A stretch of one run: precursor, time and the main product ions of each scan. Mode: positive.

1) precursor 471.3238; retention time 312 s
125.059; 6
125.135; 9
134.998; 7
150.979; 6
159.118; 5
210.974; 5
214.919; 6
251.139; 7
253.046; 7
261.032; 6
271.022; 6
287.125; 6
293.978; 7
295.816; 8
298.882; 6
301.825; 5
305.680; 6
343.020; 6
347.184; 6
353.911; 7
356.823; 7
358.776; 7
384.709; 6
399.294; 14
400.303; 6
431.267; 8
437.255; 6
471.320; 100

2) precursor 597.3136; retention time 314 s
169.103; 16
170.862; 11
170.900; 10
173.054; 12
267.114; 16
294.013; 10
313.928; 10
319.244; 15
321.956; 9
329.185; 14
337.266; 11
361.033; 10
364.153; 10
382.154; 8
402.164; 10
406.996; 10
410.919; 11
416.800; 11
458.287; 10
467.083; 8
472.075; 8
472.197; 12
485.228; 14
517.094; 8
517.367; 9
518.200; 10
566.085; 9
597.316; 100

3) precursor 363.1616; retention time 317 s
81.068; 17
85.026; 11
86.950; 12
111.117; 8
125.069; 8
135.030; 11
157.055; 10
160.005; 8
193.009; 11
194.857; 12
195.034; 10
198.936; 12
199.949; 12
229.053; 11
247.127; 11
251.028; 9
271.903; 9
273.086; 8
273.150; 13
274.970; 14
291.107; 16
292.269; 8
293.889; 10
300.803; 11
302.168; 14
318.099; 11
336.980; 8
363.162; 100

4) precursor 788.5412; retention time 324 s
196.902; 11
261.041; 11
305.954; 13
331.920; 9
344.995; 10
362.000; 14
365.215; 10
377.230; 8
387.734; 8
389.045; 10
394.363; 14
432.788; 11
439.993; 8
442.731; 9
446.170; 12
449.004; 10
452.062; 12
461.284; 8
469.006; 13
499.362; 15
610.953; 11
615.067; 10
619.002; 9
628.966; 11
688.966; 9
728.909; 8
732.823; 12
788.546; 100

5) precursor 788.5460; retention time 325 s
120.084; 10
131.079; 10
152.073; 12
159.092; 9
177.018; 10
211.142; 10
220.934; 9
251.148; 12
266.121; 10
314.933; 9
331.130; 13
354.177; 12
410.962; 10
430.854; 17
445.256; 10
447.397; 11
454.829; 10
495.346; 15
500.483; 13
501.746; 9
504.779; 9
586.838; 10
597.783; 10
613.034; 9
698.216; 11
728.883; 10
786.286; 16
788.542; 100

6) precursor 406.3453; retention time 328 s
84.034; 14
84.959; 21
117.063; 14
143.091; 15
145.066; 14
159.120; 12
184.166; 11
202.030; 12
202.107; 11
213.051; 14
228.197; 11
229.075; 12
243.126; 12
252.977; 13
268.300; 19
271.844; 11
281.891; 13
299.901; 15
316.325; 14
333.299; 23
333.330; 100
334.332; 15
360.339; 21
361.334; 20
362.345; 15
371.298; 24
379.938; 14
406.347; 43

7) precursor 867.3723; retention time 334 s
104.108; 3
149.133; 3
198.129; 3
207.117; 4
269.072; 3
284.053; 5
295.167; 3
343.067; 3
365.177; 4
367.227; 3
414.258; 3
418.188; 3
437.205; 3
438.207; 3
453.168; 100
454.170; 29
455.118; 5
455.168; 13
477.289; 3
516.140; 3
550.016; 3
553.985; 4
561.320; 3
589.308; 4
606.379; 3
634.959; 3
636.277; 3
717.868; 4

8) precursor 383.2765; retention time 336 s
80.949; 12
93.073; 12
99.045; 10
103.984; 10
115.051; 10
140.004; 11
148.007; 12
152.889; 11
158.931; 15
175.013; 14
189.087; 10
195.098; 10
200.899; 11
203.101; 13
205.055; 13
214.926; 11
226.946; 13
245.861; 10
281.097; 14
285.799; 13
293.012; 10
313.199; 10
324.204; 11
326.669; 17
330.969; 11
335.843; 12
357.204; 10
383.277; 100

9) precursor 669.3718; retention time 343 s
123.113; 2
131.069; 1
146.967; 2
214.080; 1
260.016; 1
283.168; 2
304.131; 2
311.214; 2
382.161; 2
392.155; 1
398.213; 1
422.031; 1
493.227; 1
497.225; 2
511.138; 2
539.930; 2
546.162; 1
553.317; 2
554.337; 2
566.056; 1
579.296; 2
597.328; 5
598.317; 1
628.413; 2
666.583; 2
667.072; 2
667.387; 1
669.371; 100

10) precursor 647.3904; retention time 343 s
150.054; 24
192.110; 14
195.075; 10
198.861; 11
235.143; 9
251.153; 11
259.021; 10
269.100; 14
337.190; 10
341.146; 27
342.148; 24
353.247; 10
355.848; 9
384.003; 12
395.765; 10
397.277; 10
406.889; 11
413.206; 100
433.023; 11
435.170; 10
487.185; 11
531.326; 9
566.264; 9
571.786; 12
573.604; 10
579.343; 10
599.154; 19
603.376; 11

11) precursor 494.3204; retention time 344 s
86.093; 8
124.998; 12
146.060; 7
148.058; 8
149.068; 6
184.072; 100
185.081; 7
202.107; 7
203.024; 6
226.126; 7
254.203; 7
259.066; 8
262.909; 9
271.999; 10
290.799; 6
301.907; 9
324.079; 10
335.118; 7
353.141; 6
358.946; 8
393.896; 7
399.216; 7
409.171; 6
416.175; 6
419.783; 7
435.180; 7
435.244; 9
453.153; 9

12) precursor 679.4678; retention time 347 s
86.096; 12
99.985; 12
115.958; 10
184.075; 14
219.063; 14
224.092; 20
304.108; 10
310.925; 10
337.695; 11
340.394; 16
370.808; 14
374.889; 10
419.851; 14
420.938; 10
431.273; 11
434.817; 10
437.518; 11
443.068; 21
447.237; 11
452.971; 14
483.719; 14
486.066; 14
508.125; 10
512.680; 10
514.062; 11
585.974; 12
615.290; 10
679.462; 100

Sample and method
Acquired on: maXis
Preparation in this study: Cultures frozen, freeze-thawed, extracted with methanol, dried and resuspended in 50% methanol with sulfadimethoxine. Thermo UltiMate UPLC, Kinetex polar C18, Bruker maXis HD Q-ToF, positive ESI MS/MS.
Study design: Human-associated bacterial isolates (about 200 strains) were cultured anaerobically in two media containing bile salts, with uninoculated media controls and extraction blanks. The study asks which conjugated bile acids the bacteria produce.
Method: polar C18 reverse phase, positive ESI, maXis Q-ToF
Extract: methanol
Run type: medium control
Time: 72 h anaerobic incubation
Project: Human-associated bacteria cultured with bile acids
